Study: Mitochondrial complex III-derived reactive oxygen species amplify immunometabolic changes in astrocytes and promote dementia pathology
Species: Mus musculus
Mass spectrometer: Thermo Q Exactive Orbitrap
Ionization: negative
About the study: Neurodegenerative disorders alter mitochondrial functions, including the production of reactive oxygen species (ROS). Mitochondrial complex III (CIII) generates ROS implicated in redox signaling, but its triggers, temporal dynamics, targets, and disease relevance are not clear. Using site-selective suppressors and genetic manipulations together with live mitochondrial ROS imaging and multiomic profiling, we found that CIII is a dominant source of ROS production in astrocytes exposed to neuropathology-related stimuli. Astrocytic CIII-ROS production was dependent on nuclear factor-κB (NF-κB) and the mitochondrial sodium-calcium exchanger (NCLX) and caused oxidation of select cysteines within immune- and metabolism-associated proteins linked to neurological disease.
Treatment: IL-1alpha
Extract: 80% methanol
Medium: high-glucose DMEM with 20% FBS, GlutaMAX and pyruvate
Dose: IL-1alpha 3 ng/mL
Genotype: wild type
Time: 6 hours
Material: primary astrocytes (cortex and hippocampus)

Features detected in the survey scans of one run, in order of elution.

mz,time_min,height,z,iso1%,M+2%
225.064,7.72,2.7e4,-,-,-
432.066,7.74,1.3e5,1,39,29
292.052,7.74,1.2e5,-,-,-
319.076,7.74,8.7e4,-,-,-
454.061,7.74,7.9e4,1,28,-
434.124,7.74,5.6e4,-,-,-
178.018,7.74,4.9e4,-,-,-
149.043,7.74,4.8e4,-,-,-
283.078,7.74,4.7e4,-,-,-
286.089,7.74,4.4e4,-,-,-
207.999,7.74,3.9e4,-,-,-
379.085,7.74,3.9e4,-,-,-
596.073,7.74,3.3e4,1,50,-
235.953,7.74,2.7e4,-,-,-
372.058,7.76,2.2e5,1,28,20
215.032,7.76,3.5e4,-,-,-
266.011,7.76,3.0e4,-,-,-
516.067,7.76,2.9e4,-,-,-
163.061,7.76,2.8e4,-,-,-
536.064,7.76,2.7e4,-,-,-
574.078,7.76,2.4e4,-,-,-
206.002,7.78,1.0e5,-,-,-
514.069,7.78,8.6e4,-,-,-
133.052,7.78,3.3e4,-,-,-
160.061,7.80,3.4e5,1,6,-
201.018,7.82,8.2e4,-,-,-
192.034,7.82,2.6e4,-,-,-
156.912,7.84,2.1e5,-,-,-
158.910,7.84,1.1e5,-,-,-
112.922,7.84,5.5e4,-,-,-
114.921,7.84,2.9e4,-,-,-
135.056,7.84,2.5e4,-,-,-
160.907,7.84,2.4e4,-,-,-
89.020,7.86,1.0e5,-,-,-
199.072,7.86,2.3e4,-,-,-
199.038,7.88,4.6e4,-,-,-
320.065,7.88,3.6e4,-,-,-
463.008,7.88,2.9e4,-,-,-
263.023,7.88,2.6e4,-,-,-
569.050,7.88,2.3e4,-,-,-
89.013,7.93,4.7e4,-,-,-
283.068,7.93,3.7e4,-,-,-
234.010,7.93,3.5e4,-,-,-
568.052,7.93,3.3e4,-,-,-
232.036,7.95,2.3e5,1,27,-
187.032,7.95,7.2e4,-,-,-
186.042,7.95,4.8e4,-,-,-
82.041,7.95,4.7e4,-,-,-
409.014,7.95,2.9e4,-,-,-
269.979,7.95,2.8e4,-,-,-
211.020,7.95,2.7e4,-,-,-
208.989,7.95,2.4e4,-,-,-
373.047,7.97,1.8e5,1,36,-
314.028,7.97,6.2e4,-,-,-
192.998,7.97,5.4e4,-,-,-
477.031,7.97,5.0e4,-,-,-
455.037,7.97,4.3e4,-,-,-
531.003,7.97,4.1e4,-,-,-
287.989,7.97,3.8e4,-,-,-
268.991,7.97,3.7e4,-,-,-
673.014,7.97,3.0e4,-,-,-
397.026,7.97,2.8e4,-,-,-
343.049,7.99,2.0e5,1,20,-
403.058,7.99,1.1e5,1,32,-
174.002,7.99,6.0e4,-,-,-
592.014,7.99,4.1e4,-,-,-
253.030,7.99,3.9e4,-,-,-
217.012,7.99,3.5e4,-,-,-
211.008,7.99,3.2e4,-,-,-
400.996,7.99,2.8e4,-,-,-
523.016,7.99,2.8e4,-,-,-
181.062,7.99,2.6e4,-,-,-
148.980,7.99,2.4e4,-,-,-
173.045,7.99,2.3e4,-,-,-
201.037,8.01,3.7e5,1,8,-
233.033,8.01,3.2e5,1,10,-
129.017,8.01,1.6e5,-,-,-
288.986,8.01,1.5e5,-,-,-
291.057,8.01,1.4e5,-,-,-
179.056,8.01,1.3e5,-,-,-
221.012,8.01,1.0e5,-,-,-
315.023,8.01,7.5e4,-,-,-
206.991,8.01,6.5e4,-,-,-
114.024,8.01,5.3e4,-,-,-
153.056,8.01,2.3e4,-,-,-
115.021,8.03,1.9e5,-,-,-
156.912,8.03,1.7e5,-,-,-
146.082,8.03,1.6e5,-,-,-
94.972,8.03,9.2e4,-,-,-
270.975,8.03,8.4e4,-,-,-
125.001,8.03,6.7e4,-,-,-
455.051,8.03,5.9e4,-,-,-
509.041,8.03,4.2e4,-,-,-
133.031,8.03,4.2e4,-,-,-
247.013,8.03,4.2e4,-,-,-
162.023,8.03,3.1e4,-,-,-
613.006,8.03,2.8e4,-,-,-
335.021,8.03,2.4e4,-,-,-
313.026,8.05,2.2e5,-,-,-
172.015,8.05,8.6e4,-,-,-
395.041,8.05,7.5e4,1,33,-
375.044,8.05,6.8e4,-,-,-
71.014,8.05,6.2e4,-,-,-
146.983,8.05,5.7e4,-,-,-
217.020,8.05,4.1e4,-,-,-
342.966,8.05,3.3e4,-,-,-
448.036,8.05,3.2e4,-,-,-
405.055,8.05,2.9e4,-,-,-
529.036,8.05,2.8e4,-,-,-
428.039,8.05,2.6e4,-,-,-
591.013,8.07,8.5e4,-,-,-
567.051,8.07,4.9e4,-,-,-
593.010,8.07,4.1e4,-,-,-
201.057,8.07,3.6e4,-,-,-
329.013,8.07,3.3e4,-,-,-
133.041,8.07,3.1e4,-,-,-
457.035,8.07,2.5e4,-,-,-
395.029,8.09,8.9e4,1,37,-
128.072,8.09,5.0e4,-,-,-
456.039,8.09,3.2e4,-,-,-
228.085,8.09,2.8e4,-,-,-
89.006,8.09,2.6e4,-,-,-
89.043,8.09,2.4e4,-,-,-
507.042,8.11,1.2e5,1,41,-
485.048,8.11,1.0e5,-,-,-
447.034,8.11,9.5e4,-,-,-
537.040,8.11,3.6e4,-,-,-
651.020,8.13,2.3e4,-,-,-
133.052,8.15,3.6e4,-,-,-
174.077,8.15,3.2e4,-,-,-
141.067,8.15,2.8e4,-,-,-
180.066,8.15,2.3e4,-,-,-
367.028,8.18,4.4e4,-,-,-
201.012,8.18,3.3e4,-,-,-
116.066,8.20,7.7e4,-,-,-
188.092,8.20,4.8e4,-,-,-
288.094,8.20,4.6e4,-,-,-
543.107,8.20,2.8e4,-,-,-
174.030,8.22,9.6e4,-,-,-
201.016,8.22,9.0e4,-,-,-
542.106,8.22,4.6e4,-,-,-
624.108,8.22,2.7e4,-,-,-
135.945,8.22,2.7e4,-,-,-
263.012,8.22,2.5e4,-,-,-
192.033,8.22,2.4e4,-,-,-
544.104,8.22,2.4e4,-,-,-
156.064,8.22,2.3e4,-,-,-
340.086,8.24,2.6e5,1,22,13
255.132,8.24,6.9e4,-,-,-
422.089,8.24,6.9e4,-,-,-
564.100,8.26,6.1e4,1,52,-
116.104,8.26,4.2e4,-,-,-
436.061,8.26,2.9e4,-,-,-
176.027,8.26,2.8e4,-,-,-
127.076,8.26,2.5e4,-,-,-
166.014,8.26,2.4e4,-,-,-
599.163,8.26,2.2e4,-,-,-
400.094,8.28,1.7e5,1,42,31
482.097,8.28,1.5e5,1,46,32
196.072,8.28,4.3e4,-,-,-
504.092,8.28,3.6e4,-,-,-
125.900,8.28,3.3e4,-,-,-
457.152,8.28,3.0e4,-,-,-
154.062,8.28,2.8e4,-,-,-
156.041,8.28,2.6e4,-,-,-
153.067,8.28,2.5e4,-,-,-
201.049,8.30,1.1e5,-,-,-
117.069,8.30,9.2e4,-,-,-
138.031,8.30,5.8e4,-,-,-
315.141,8.30,5.4e4,-,-,-
234.039,8.30,3.1e4,-,-,-
214.048,8.30,2.7e4,-,-,-
134.028,8.30,2.6e4,-,-,-
168.078,8.32,7.9e4,-,-,-
283.078,8.32,2.4e4,-,-,-
217.083,8.34,9.6e4,-,-,-
236.060,8.34,6.2e4,-,-,-
116.038,8.34,4.0e4,-,-,-
121.944,8.34,3.3e4,-,-,-
313.125,8.34,3.2e4,-,-,-
399.080,8.34,2.3e4,-,-,-
338.070,8.38,1.1e5,1,20,-
196.059,8.38,7.1e4,-,-,-
562.084,8.38,2.6e4,-,-,-
398.079,8.40,6.5e4,-,-,-
152.002,8.40,5.6e4,-,-,-
480.082,8.40,5.2e4,1,46,43
101.981,8.40,2.6e4,-,-,-
359.014,8.40,2.5e4,-,-,-
114.936,8.42,3.6e4,-,-,-
420.073,8.42,3.5e4,-,-,-
211.082,8.44,7.4e4,-,-,-
187.038,8.44,3.8e4,-,-,-
185.994,8.44,3.0e4,-,-,-
286.003,8.49,1.7e5,1,14,13
213.013,8.49,1.5e5,-,-,-
210.038,8.49,1.4e5,1,13,-
352.050,8.49,5.6e4,-,-,-
270.047,8.51,1.5e5,1,15,-
205.997,8.51,6.9e4,-,-,-
